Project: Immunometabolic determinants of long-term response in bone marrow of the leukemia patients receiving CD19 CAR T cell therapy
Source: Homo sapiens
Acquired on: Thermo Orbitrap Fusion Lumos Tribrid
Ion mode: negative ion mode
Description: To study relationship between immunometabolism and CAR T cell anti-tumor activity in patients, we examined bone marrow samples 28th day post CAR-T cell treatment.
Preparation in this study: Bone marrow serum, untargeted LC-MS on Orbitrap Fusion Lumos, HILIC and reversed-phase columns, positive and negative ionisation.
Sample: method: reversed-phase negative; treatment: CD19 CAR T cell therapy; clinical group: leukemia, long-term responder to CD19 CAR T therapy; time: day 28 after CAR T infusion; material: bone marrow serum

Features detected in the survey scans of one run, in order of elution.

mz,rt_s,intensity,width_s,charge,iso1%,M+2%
405.0290,97,6.2e5,4,1,13,-
330.9726,97,6.1e5,5,1,13,-
279.9078,97,5.5e5,6,-,-,-
252.9470,97,4.2e5,5,-,-,-
369.0603,97,3.7e5,2,-,-,-
173.0092,97,3.6e5,6,-,-,-
317.0516,97,3.4e5,2,-,-,-
435.9587,97,3.3e5,5,-,-,-
426.9638,97,3.1e5,4,-,-,-
326.9474,97,2.7e5,5,-,-,-
453.0181,97,2.4e5,5,-,-,-
427.0110,97,2.4e5,4,-,-,-
250.9517,97,2.2e5,3,-,-,-
281.9049,97,2.1e5,7,-,-,-
213.0016,97,2.1e5,5,-,-,-
249.9720,97,2.0e5,6,-,-,-
310.9691,97,1.9e5,5,-,-,-
130.0509,99,3.3e5,2,-,-,-
483.0311,99,3.2e5,3,-,-,-
129.0193,99,3.0e5,4,-,-,-
368.0044,99,2.6e5,3,-,-,-
364.0265,99,2.5e5,3,-,-,-
350.9948,99,2.1e5,3,-,-,-
311.0499,99,2.1e5,3,-,-,-
196.0227,100,1.2e6,4,1,7,-
429.0304,100,1.2e6,2,1,18,-
331.0913,100,1.0e6,2,-,-,-
371.0364,100,9.5e5,2,-,-,-
235.9681,100,8.8e5,4,-,-,-
333.0942,100,7.1e5,3,-,-,-
227.9605,100,6.4e5,3,-,-,-
376.9988,100,6.4e5,4,-,-,-
240.0490,100,6.2e5,4,-,-,-
342.0443,100,6.1e5,4,1,13,-
257.0779,100,6.1e5,2,-,-,-
187.9911,100,5.2e5,3,-,-,-
368.0513,100,5.1e5,3,-,-,-
398.9809,100,5.0e5,4,1,21,-
425.0054,100,5.0e5,2,1,27,-
248.0541,100,4.8e5,3,-,-,-
430.0847,100,4.5e5,2,-,-,-
247.9847,100,4.3e5,3,-,-,-
334.0049,100,3.7e5,3,-,-,-
279.9941,100,3.4e5,4,-,-,-
188.0024,100,3.4e5,2,-,-,-
309.9895,100,3.3e5,3,-,-,-
372.9737,100,3.2e5,4,-,-,-
448.0481,100,3.2e5,2,-,-,-
397.9975,100,3.1e5,2,-,-,-
341.0300,100,3.0e5,2,-,-,-
129.0323,100,2.6e5,3,-,-,-
394.9556,100,2.5e5,3,-,-,-
365.0106,100,2.5e5,2,-,-,-
238.0254,100,2.3e5,4,-,-,-
270.9784,100,2.0e5,4,-,-,-
408.0265,100,2.0e5,2,-,-,-
111.0202,100,1.9e5,2,-,-,-
425.0184,100,1.8e5,5,-,-,-
367.9271,100,1.8e5,4,-,-,-
337.0186,100,1.8e5,2,-,-,-
246.9345,100,1.7e5,3,-,-,-
387.9848,100,1.6e5,3,-,-,-
319.0052,100,4.8e5,3,-,-,-
264.0101,100,4.2e5,3,-,-,-
281.9734,100,3.5e5,4,-,-,-
272.9577,100,3.4e5,4,-,-,-
267.9531,100,2.8e5,3,-,-,-
217.9313,100,1.8e5,4,-,-,-
340.9873,100,1.8e5,2,-,-,-
133.0506,100,1.7e5,5,-,-,-
257.9931,100,1.7e5,4,-,-,-
225.9393,100,1.7e5,4,-,-,-
292.8710,101,5.4e5,4,-,-,-
252.9003,101,2.5e5,4,-,-,-
331.0197,101,2.1e5,3,-,-,-
366.8930,101,1.6e5,2,-,-,-
303.9556,101,1.6e5,4,-,-,-
478.9224,101,6.6e5,3,-,-,-
402.8988,101,6.0e5,3,1,13,-
212.9108,101,3.0e5,6,-,-,-
410.9352,101,2.6e5,4,-,-,-
411.8938,101,2.5e5,3,-,-,-
507.8756,101,2.4e5,3,-,-,-
361.9494,101,2.2e5,5,-,-,-
154.9738,101,2.0e5,5,-,-,-
439.8886,101,1.7e5,3,-,-,-
231.8849,101,1.7e5,7,-,-,-
309.9012,101,1.6e5,6,-,-,-
384.9354,102,8.1e5,4,1,5,-
266.9237,102,5.4e5,6,1,10,-
382.9401,102,5.0e5,4,1,9,-
538.8736,102,4.8e5,3,1,14,-
180.9732,102,3.2e5,6,-,-,-
160.0616,102,3.0e5,3,-,-,-
351.8435,102,2.9e5,5,-,-,-
334.9113,102,2.3e5,5,-,-,-
152.9782,102,2.1e5,5,-,-,-
340.9677,102,1.9e5,5,-,-,-
303.9137,102,1.8e5,6,-,-,-
275.8241,103,1.1e6,7,1,5,32
213.8893,103,3.2e5,5,-,-,-
146.9831,103,2.6e5,5,-,-,-
115.0033,103,2.2e5,5,-,-,-
215.8863,103,2.2e5,5,-,-,-
186.9286,103,1.9e5,6,-,-,-
160.9128,103,1.8e5,6,-,-,-
188.0565,103,1.7e5,3,-,-,-
273.8272,104,1.2e6,7,-,-,-
112.9902,104,1.0e6,6,-,-,-
188.9077,104,6.1e5,6,-,-,-
174.9561,104,4.4e5,6,-,-,-
145.9308,104,4.2e5,7,-,-,-
207.9312,104,4.1e5,7,-,-,-
225.8975,104,3.9e5,6,-,-,-
112.9919,104,3.9e5,8,-,-,-
197.9402,104,3.6e5,7,-,-,-
196.9411,104,3.6e5,7,-,-,-
125.8732,104,2.9e5,6,-,-,-
190.9047,104,2.5e5,6,-,-,-
199.9362,104,2.4e5,6,-,-,-
215.8685,104,2.3e5,4,-,-,-
259.8162,104,2.3e5,7,-,-,-
248.9189,104,1.8e5,6,-,-,-
217.8656,104,1.7e5,4,-,-,-
315.8641,104,1.6e5,5,-,-,-
132.9177,104,1.6e5,6,-,-,-
333.8386,104,1.6e5,6,-,-,-
207.8368,104,5.1e5,6,-,-,-
219.8455,104,2.3e5,6,-,-,-
190.9286,104,1.9e5,6,-,-,-
239.9032,104,1.9e5,6,-,-,-
127.8703,104,1.8e5,6,-,-,-
209.8338,104,1.7e5,6,-,-,-
221.8425,104,1.6e5,5,-,-,-
170.9416,105,5.9e5,7,-,-,-
172.9372,105,5.3e5,7,-,-,-
200.9332,105,2.5e5,7,-,-,-
142.9466,105,2.0e5,7,-,-,-
342.0445,105,1.9e5,4,-,-,-
189.0405,106,5.2e5,3,-,-,-
320.0626,106,4.9e5,4,1,12,-
302.0520,106,3.4e5,4,1,12,-
179.0031,106,7.0e5,7,-,-,-
201.8021,106,4.9e5,8,-,-,-
123.0485,106,3.3e5,2,-,-,-
233.0582,106,2.2e5,3,-,-,-
181.0002,106,2.2e5,7,-,-,-
193.8157,106,2.2e5,8,-,-,-
218.9484,107,8.5e5,6,-,-,-
117.9287,107,4.7e5,8,-,-,-
255.9382,107,4.0e5,7,-,-,-
220.9454,107,3.4e5,6,-,-,-
399.0268,107,2.7e5,5,-,-,-
263.9876,107,2.2e5,7,-,-,-
296.9647,107,2.2e5,4,-,-,-
257.0193,107,2.1e5,4,-,-,-
102.0276,108,6.9e5,2,-,-,-
339.0786,108,4.1e5,6,1,14,-
117.0193,108,3.6e5,2,-,-,-
227.9811,108,2.7e5,7,-,-,-
143.0264,108,2.2e5,7,-,-,-
202.9779,108,9.3e5,5,-,-,-
440.0417,108,8.4e5,4,1,19,-
271.9233,108,7.4e5,5,-,-,-
303.0268,108,6.8e5,4,-,-,-
331.9845,108,6.7e5,4,1,10,28
297.0151,108,6.3e5,3,-,-,-
134.8947,108,5.7e5,17,-,-,-
471.0393,108,5.4e5,4,1,22,-
267.0542,108,5.2e5,4,-,-,-
309.0422,108,5.1e5,5,-,-,-
462.0238,108,5.1e5,4,1,27,-
479.9869,108,5.0e5,3,1,26,-
409.1122,108,4.8e5,4,-,-,-
281.0430,108,4.7e5,4,-,-,-
304.0276,108,4.5e5,3,-,-,-
403.0952,108,4.5e5,3,-,-,-
200.9824,108,4.5e5,4,-,-,-
318.9976,108,3.8e5,4,-,-,-
353.9665,108,3.5e5,5,-,-,-
294.0125,108,3.4e5,4,-,-,-
489.0027,108,3.3e5,3,1,22,-
210.9404,108,3.2e5,6,-,-,-
361.0134,108,3.0e5,5,1,18,-
279.8906,108,2.9e5,4,-,-,-
377.0446,108,2.7e5,5,-,-,-
335.0536,108,2.5e5,6,-,-,-
325.0104,108,2.5e5,4,-,-,-
391.9904,108,2.4e5,5,1,19,-
326.0095,108,2.3e5,4,-,-,-
510.9847,108,2.0e5,3,-,-,-
370.0081,108,2.0e5,5,-,-,-
281.0520,108,2.0e5,4,-,-,-
235.0373,108,1.9e5,4,-,-,-
320.9981,108,1.9e5,4,-,-,-
415.9573,108,1.8e5,4,-,-,-
431.0469,108,1.7e5,3,-,-,-
323.0369,108,1.6e5,5,-,-,-
409.0650,108,1.6e5,2,-,-,-
239.9437,109,6.7e5,3,-,-,-
280.9390,109,6.6e5,5,1,13,25
203.9669,109,4.7e5,4,-,-,-
264.0718,109,4.5e5,3,-,-,-
260.9622,109,3.6e5,6,1,15,-
262.9757,109,3.6e5,6,-,-,-
249.9034,109,3.1e5,5,-,-,-
299.0161,109,3.0e5,4,-,-,-
241.9409,109,2.7e5,3,-,-,-
153.8686,109,2.7e5,7,-,-,-
295.0015,109,2.0e5,3,-,-,-
155.8657,109,1.8e5,6,-,-,-
243.9139,109,1.6e5,5,-,-,-
119.0321,109,3.9e5,3,-,-,-
226.9819,109,2.4e5,4,-,-,-
265.9668,110,1.1e6,7,1,7,-
189.0320,110,5.2e5,7,-,-,-
261.0530,110,4.8e5,2,-,-,-
302.9212,110,3.7e5,6,1,13,-
300.9984,110,2.8e5,6,-,-,-
291.9826,110,2.4e5,2,-,-,-
204.9968,110,2.3e5,7,-,-,-
278.9595,110,1.7e5,6,-,-,-
314.0665,110,6.6e5,5,1,13,9
211.0139,110,3.2e5,5,-,-,-
224.9521,110,1.7e5,2,-,-,-
128.0353,111,3.2e5,12,-,-,-
157.0119,112,2.2e5,45,-,-,-
289.9820,113,9.2e5,3,1,7,12
173.0092,113,4.7e5,5,-,-,-
216.9094,113,3.2e5,16,-,-,-
196.8853,113,3.2e5,25,-,-,-
412.0613,113,3.1e5,3,-,-,-
273.9967,113,2.6e5,4,-,-,-
258.0263,113,2.5e5,3,-,-,-
129.0193,113,2.5e5,6,-,-,-
276.0175,113,2.3e5,3,-,-,-
238.0201,113,2.3e5,3,-,-,-
256.0307,113,2.2e5,4,-,-,-
357.9695,113,2.2e5,4,-,-,-
154.9188,113,2.1e5,22,-,-,-
275.0097,113,2.0e5,3,-,-,-
292.9261,113,2.0e5,3,-,-,-
326.9719,113,1.9e5,4,-,-,-
290.9291,113,1.8e5,3,-,-,-
352.0131,113,1.8e5,4,-,-,-
379.0510,113,1.7e5,4,-,-,-
282.0302,113,1.7e5,4,-,-,-
282.0462,113,1.6e5,4,-,-,-
130.0873,113,1.6e5,3,-,-,-
225.0629,113,1.6e5,4,-,-,-
171.9469,114,1.8e5,19,-,-,-
219.8455,115,5.3e5,9,-,-,-
259.8162,115,3.8e5,9,-,-,-
135.9021,115,2.0e5,128,-,-,-
132.9178,115,1.6e5,138,-,-,-
157.8631,116,4.5e5,11,-,-,-
221.8425,116,3.7e5,9,-,-,-
213.8891,116,3.1e5,9,-,-,-
159.8602,116,2.8e5,11,-,-,-
215.8863,116,2.0e5,9,-,-,-
186.9293,116,1.8e5,35,-,-,-
205.8397,117,1.1e6,7,-,-,-
207.8367,117,1.1e6,7,-,-,-
257.8192,117,1.0e6,9,-,-,-
160.8422,117,7.7e5,15,-,-,-
162.8392,117,7.0e5,15,-,-,-
215.8685,117,6.4e5,7,-,-,-
241.8827,117,6.0e5,13,-,-,-
125.8732,117,4.9e5,9,-,-,-
217.8656,117,4.2e5,7,-,-,-
209.8338,117,3.5e5,7,-,-,-
190.9047,117,2.3e5,12,-,-,-
164.8362,117,2.3e5,15,-,-,-
227.8945,117,1.8e5,10,-,-,-
160.9128,117,1.6e5,12,-,-,-
204.8927,118,1.0e6,12,-,-,-
188.9077,118,6.1e5,13,-,-,-
196.9572,118,3.2e5,12,-,-,-
127.8703,118,2.9e5,10,-,-,-
164.9476,118,2.7e5,28,-,-,-
272.8802,118,2.3e5,8,-,-,-
216.0336,118,1.8e5,4,-,-,-
265.8509,118,1.8e5,9,-,-,-
255.8223,118,1.1e6,10,-,-,-
130.0510,120,8.3e5,4,1,7,-
260.0234,121,1.1e6,6,1,10,4
227.9050,121,1.2e6,4,1,3,61
247.9625,121,9.4e5,4,1,6,-
210.9727,121,8.8e5,4,-,-,-
103.0401,121,2.2e5,4,-,-,-
259.9989,121,2.2e5,3,-,-,-
253.9190,121,2.0e5,4,-,-,-
232.9980,121,1.8e5,4,-,-,-
171.0276,122,6.2e5,5,1,5,-
237.9337,122,4.1e5,4,-,-,-
185.9626,122,3.9e5,5,-,-,-
202.9651,122,2.8e5,4,-,-,-
297.0097,122,2.7e5,3,-,-,-
287.9162,122,1.9e5,4,-,-,-
219.0091,122,1.7e5,5,-,-,-
224.0790,122,1.0e6,4,1,10,-
296.0620,123,3.4e5,4,1,11,18
162.8935,123,2.2e5,219,-,-,-
290.9293,123,1.9e5,7,-,-,-
292.9261,123,1.6e5,6,-,-,-
412.0612,124,6.4e5,4,1,15,-
369.1147,124,4.4e5,4,1,16,-
283.0293,124,3.3e5,5,-,-,-
360.0991,124,3.2e5,4,-,-,-
352.0131,124,3.2e5,4,-,-,-
130.0874,124,3.2e5,4,-,-,-
357.9695,124,3.0e5,5,1,13,9
282.0462,124,2.3e5,4,-,-,-
379.0509,124,1.8e5,5,-,-,-
289.9820,125,1.1e6,5,1,8,14
258.0263,125,5.5e5,5,1,5,-
256.0307,125,5.2e5,5,-,-,-
238.0201,125,4.4e5,5,-,-,-
276.0175,125,4.3e5,5,1,7,19
273.9967,125,4.2e5,5,1,12,46
282.0301,125,3.4e5,5,-,-,-
334.0081,125,3.0e5,5,1,16,13
275.0098,125,2.5e5,5,-,-,-
123.9464,125,2.3e5,6,-,-,-
406.1048,125,2.2e5,3,-,-,-
363.1074,125,1.6e5,4,-,-,-
231.0200,125,1.6e5,4,-,-,-
326.9719,125,2.0e5,7,-,-,-
232.0286,126,9.7e5,3,1,8,-
115.9207,127,3.3e5,48,-,-,-
100.9336,128,2.3e5,47,-,-,-
213.8890,128,1.9e5,19,-,-,-
225.8974,129,5.5e5,30,-,-,-
221.8425,129,3.3e5,29,-,-,-
217.8656,130,4.5e5,28,-,-,-
265.8510,130,2.0e5,28,-,-,-
259.8162,130,2.4e5,29,-,-,-
195.8111,131,1.1e6,18,1,2,-
205.8398,131,9.4e5,27,-,-,-
207.8368,131,8.8e5,27,-,-,-
255.8223,131,7.3e5,29,-,-,-
257.8193,131,7.0e5,29,-,-,-
215.8685,131,6.6e5,29,-,-,-
209.8338,131,3.2e5,26,-,-,-
144.9235,132,1.9e5,83,-,-,-
219.8455,134,4.8e5,29,-,-,-
227.9050,136,4.3e5,5,-,-,-
210.9727,136,4.3e5,4,-,-,-
229.9020,136,2.6e5,5,-,-,-
247.9626,136,4.1e5,4,-,-,-
335.0612,136,2.7e5,5,1,13,-
171.0276,136,2.4e5,4,-,-,-
352.8540,141,2.1e5,115,-,-,-
224.8613,141,1.6e5,120,-,-,-
227.8945,142,1.8e5,30,-,-,-
229.8743,144,2.1e5,29,-,-,-
171.0276,156,1.1e6,6,1,6,-
103.0401,156,7.1e5,5,1,5,-
297.0097,156,5.9e5,4,1,14,8
247.9626,156,5.4e5,5,-,-,-
284.9732,156,5.2e5,5,1,8,17
229.0694,156,5.1e5,4,1,9,-
259.9989,156,5.0e5,4,-,-,-
271.9994,156,4.9e5,4,1,13,-
185.9626,156,3.6e5,6,-,-,-
232.9981,156,3.5e5,6,-,-,-
229.9020,156,3.0e5,5,-,-,-
160.9988,156,3.0e5,5,-,-,-
258.9739,156,2.4e5,6,-,-,-
202.9649,156,2.0e5,6,-,-,-
288.9503,156,1.9e5,6,-,-,-
112.9373,156,1.9e5,58,-,-,-
271.0103,156,1.8e5,4,-,-,-
208.9775,156,1.8e5,6,-,-,-
237.9336,156,1.7e5,5,-,-,-
209.9765,156,1.6e5,5,-,-,-
227.9050,157,4.1e5,7,-,-,-
219.0091,157,1.6e5,6,-,-,-
217.8656,163,3.5e5,85,-,-,-
190.8885,163,1.6e5,235,-,-,-
205.8398,167,6.7e5,75,-,-,-
207.8368,167,6.4e5,75,-,-,-
209.8338,167,2.0e5,60,-,-,-
315.8642,168,4.0e5,121,-,-,-
383.8516,168,1.7e5,87,1,15,-
207.9312,169,7.5e5,124,-,-,-
135.0122,174,2.1e5,6,-,-,-
181.0368,183,6.6e5,5,1,7,-
129.0194,186,2.6e5,8,-,-,-
131.0350,197,4.8e5,6,1,6,-
257.0780,200,1.8e5,6,1,11,-
121.0445,203,3.1e5,24,-,-,-
239.9031,204,4.5e5,122,-,-,-
146.9386,211,3.9e5,126,-,-,-
190.9286,212,4.3e5,124,-,-,-
278.8742,212,3.5e5,120,-,-,-
334.9116,212,2.4e5,90,-,-,-
352.8748,213,2.0e5,119,-,-,-
283.0684,214,2.6e5,6,1,10,-
416.1795,217,1.7e5,7,1,16,-
